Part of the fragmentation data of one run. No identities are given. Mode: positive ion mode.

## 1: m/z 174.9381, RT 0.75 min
60.0555 [4.75] 60.0806 [17.00] 70.0649 [100.00] 116.0706 [14.23]

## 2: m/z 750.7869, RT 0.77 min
106.9507 [6.41] 122.9245 [100.00] 124.9225 [1.43] 158.9641 [1.41] 174.9383 [14.93] 190.9120 [35.21] 206.8862 [5.47] 226.9517 [3.60] 242.9257 [47.41] 258.8759 [1.59] 258.8996 [76.81] 274.8738 [21.40] 310.9134 [2.20] 326.8873 [7.31] 342.8604 [3.78] 378.9009 [7.53] 394.8747 [20.06] 410.8490 [6.12] 446.8877 [2.58] 462.8615 [6.66] 478.8359 [2.02]

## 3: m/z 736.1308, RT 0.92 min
97.0297 [6.90] 136.0638 [100.00] 209.8708 [1.46] 232.0867 [14.05] 261.3145 [1.53] 348.0764 [13.26] 428.0447 [45.29] 430.3746 [1.57] 444.0961 [2.94] 524.0686 [9.19] 542.0746 [3.34] 641.8983 [1.48]

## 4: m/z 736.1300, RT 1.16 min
97.0292 [9.99] 102.0730 [4.64] 136.0638 [100.00] 232.0861 [17.94] 293.2528 [4.07] 320.9798 [4.97] 348.0757 [12.24] 428.0444 [58.15] 459.9067 [4.61] 524.0659 [10.87] 681.4719 [4.23]

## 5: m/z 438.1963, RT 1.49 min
70.0646 [5.34] 211.0690 [32.03] 212.9119 [3.22] 214.2612 [2.82] 222.1214 [100.00] 223.1052 [17.21] 251.2680 [2.84] 268.1272 [12.26] 438.1967 [31.18]

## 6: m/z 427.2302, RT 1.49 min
83.0608 [2.57] 84.0450 [3.05] 84.0814 [2.78] 86.0974 [7.09] 101.0604 [1.64] 110.0724 [100.00] 110.9407 [1.41] 111.0455 [1.67] 114.0560 [4.98] 138.0677 [4.47] 142.0513 [2.81] 173.1299 [2.98] 177.0898 [3.73] 178.1361 [22.85] 201.1247 [2.87] 206.1315 [4.33] 223.1172 [1.69] 223.1584 [62.40] 230.7419 [1.50] 234.1257 [2.30] 240.0903 [4.26] 251.1538 [70.21] 252.0900 [4.86] 286.0947 [2.69] 290.1675 [6.84] 298.0969 [13.02] 409.2237 [2.03] 427.2354 [3.99]

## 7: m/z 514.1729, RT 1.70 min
125.9874 [1.09] 158.0136 [1.97] 161.0008 [1.06] 169.0184 [1.40] 173.0140 [1.13] 176.9721 [1.32] 181.0187 [3.37] 186.0087 [15.66] 191.0116 [1.06] 199.0291 [4.43] 200.0368 [2.75] 203.0243 [1.19] 204.0193 [2.00] 213.0086 [1.54] 215.0480 [4.64] 217.0274 [4.53] 229.0274 [1.73] 240.0559 [100.00] 241.0637 [30.76] 242.0715 [4.57] 258.0692 [2.32] 259.0742 [17.61] 285.0538 [7.66] 300.1012 [1.60] 302.0573 [1.23] 303.0647 [4.28] 344.0907 [1.29] 385.1301 [3.85] 427.1645 [10.60]

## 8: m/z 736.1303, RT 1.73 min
97.0298 [7.60] 136.0639 [100.00] 232.0871 [16.92] 330.0659 [1.22] 348.0765 [14.60] 427.9431 [1.37] 428.0450 [48.66] 444.0995 [2.49] 524.0679 [11.51] 542.0783 [3.15]

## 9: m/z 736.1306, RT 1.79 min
97.0304 [8.12] 121.0731 [1.65] 121.1537 [1.75] 136.0647 [100.00] 178.9209 [1.55] 190.8408 [1.66] 232.0881 [15.84] 348.0783 [16.11] 427.9411 [2.24] 428.0475 [55.42] 524.0720 [9.52] 542.0772 [3.18] 553.5876 [1.76] 730.8729 [1.55]

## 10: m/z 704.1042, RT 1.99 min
97.0225 [1.94] 97.0304 [13.54] 136.0385 [1.10] 136.0646 [100.00] 232.0596 [1.27] 232.0883 [14.71] 298.1043 [4.68] 348.0787 [13.49] 427.9461 [1.04] 427.9750 [2.07] 428.0476 [35.62] 444.1023 [1.73] 524.0711 [4.99] 542.0815 [1.80]

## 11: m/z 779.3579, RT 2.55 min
90.0550 [4.87] 115.0865 [4.24] 136.0757 [21.84] 153.1025 [4.86] 171.1127 [4.62] 181.0976 [7.24] 199.1071 [6.01] 209.0923 [9.08] 226.1195 [3.59] 233.1287 [100.00] 233.1560 [3.72] 244.1303 [3.99] 258.1084 [14.15] 261.1232 [50.88] 265.1181 [12.39] 276.1185 [5.83] 293.1136 [16.11] 297.1563 [4.82] 300.1372 [4.46] 344.1601 [9.20] 350.1315 [4.75] 362.1708 [14.18] 390.1658 [47.12] 419.1170 [8.86] 439.1840 [4.11] 447.1883 [8.44] 486.2376 [4.72] 491.2130 [4.10] 504.2448 [5.36] 518.2245 [6.52] 536.2343 [91.21] 605.2933 [3.61] 615.2783 [12.03] 633.2867 [12.83] 637.2819 [14.14] 761.3420 [8.78]

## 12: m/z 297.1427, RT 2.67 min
60.0645 [1.15] 70.0649 [2.77] 72.0805 [2.27] 84.0806 [3.87] 102.9313 [1.24] 110.0702 [1.40] 136.0757 [1.80] 138.0669 [1.12] 138.8915 [1.35] 179.1158 [10.57] 197.1261 [100.00] 233.0910 [2.00] 297.1432 [10.54]

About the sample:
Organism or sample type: Amycolatopsis japonicum
Acquired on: Orbitrap ID-X
Preparation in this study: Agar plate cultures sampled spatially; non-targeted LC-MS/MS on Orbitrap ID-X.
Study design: Spatial metabolomics of Amycolatopsis japonicum on agar plates interacting with different soil bacterial strains. The design compares a strain with a deletion of the EDDS biosynthesis gene with a strain of Sp44 as interaction partners, sampled at several positions on the plate.
Genotype: EDDS gene deletion mutant
Setting: agar plate
Study: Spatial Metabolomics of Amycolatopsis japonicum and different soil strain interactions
